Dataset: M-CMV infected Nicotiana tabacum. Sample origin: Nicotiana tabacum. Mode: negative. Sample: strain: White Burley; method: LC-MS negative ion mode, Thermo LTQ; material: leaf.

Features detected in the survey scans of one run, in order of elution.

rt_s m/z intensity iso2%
235 445.3 1.4e3 -
235 356.6 8.5e2 -
235 395.1 7.3e2 -
235 402.1 5.1e2 -
235 361.1 1.1e3 -
235 377.1 9.1e2 -
235 280.2 6.3e2 -
235 381.1 6.1e2 -
235 732.5 5.0e2 -
235 471.2 4.9e2 -
235 589.3 4.9e2 -
236 483.3 5.9e2 -
236 437.2 5.4e2 -
236 600.3 5.3e2 -
236 426.4 5.0e2 -
236 340.3 1.1e3 -
236 364.8 6.4e2 -
236 866.5 6.0e2 -
237 413.2 2.5e3 -
237 424.7 2.3e3 -
237 201.1 1.4e3 -
237 485.2 1.4e3 -
237 482.3 9.0e2 -
237 419.2 6.9e2 -
237 803.2 6.9e2 -
237 333.1 6.4e2 -
237 617.3 6.1e2 -
237 618.5 5.2e2 -
237 462.3 4.8e2 -
237 249.1 2.2e3 -
237 300.3 5.1e2 -
238 357.3 2.6e3 -
238 601.4 1.8e3 -
238 301.2 7.2e2 -
238 425.2 6.8e2 -
238 549.3 4.8e2 -
238 450.3 1.0e3 -
238 375.3 9.3e2 -
238 533.4 8.4e2 -
238 387.4 7.0e2 -
238 386.5 6.6e2 -
238 498.6 6.3e2 -
238 575.2 6.0e2 -
238 378.3 6.0e2 -
238 685.5 4.8e2 -
238 441.0 4.8e2 -
239 837.3 2.0e3 -
239 869.4 1.5e3 -
239 342.3 1.4e3 -
239 266.5 8.9e2 -
239 863.3 1.3e3 -
239 785.3 1.3e3 -
239 289.2 1.0e3 -
239 879.3 7.0e2 -
239 849.5 5.3e2 -
240 489.3 1.8e3 -
240 409.3 1.3e3 -
240 841.4 1.0e3 -
240 845.5 5.5e2 -
240 355.1 5.4e2 -
240 661.3 5.4e2 -
240 536.3 5.2e2 -
240 850.4 5.0e2 -
240 595.3 4.8e2 -
240 373.3 2.9e3 -
240 634.5 1.6e3 -
240 422.4 6.1e2 -
240 738.5 5.4e2 -
240 532.5 5.1e2 -
241 889.1 2.3e3 24
241 291.1 8.8e2 -
241 272.4 7.8e2 -
241 655.4 5.8e2 -
241 619.4 5.2e2 -
241 636.6 5.2e2 -
241 414.7 5.0e2 -
241 481.3 3.4e3 -
241 586.9 6.4e2 -
241 656.4 5.1e2 -
242 277.2 3.5e3 -
242 474.4 1.9e3 -
242 178.2 9.2e2 -
242 361.2 8.2e2 -
242 840.7 7.6e2 -
242 417.1 7.3e2 -
242 645.2 5.5e2 -
242 845.4 4.8e2 -
242 491.4 1.6e3 -
242 577.4 1.5e3 -
242 393.3 1.4e3 -
242 434.3 1.2e3 -
242 237.0 1.0e3 -
242 451.4 9.2e2 -
242 436.6 7.8e2 -
242 477.0 7.7e2 -
242 407.3 7.2e2 -
242 499.2 7.0e2 -
242 823.5 6.2e2 -
242 607.5 6.2e2 -
242 455.0 5.7e2 -
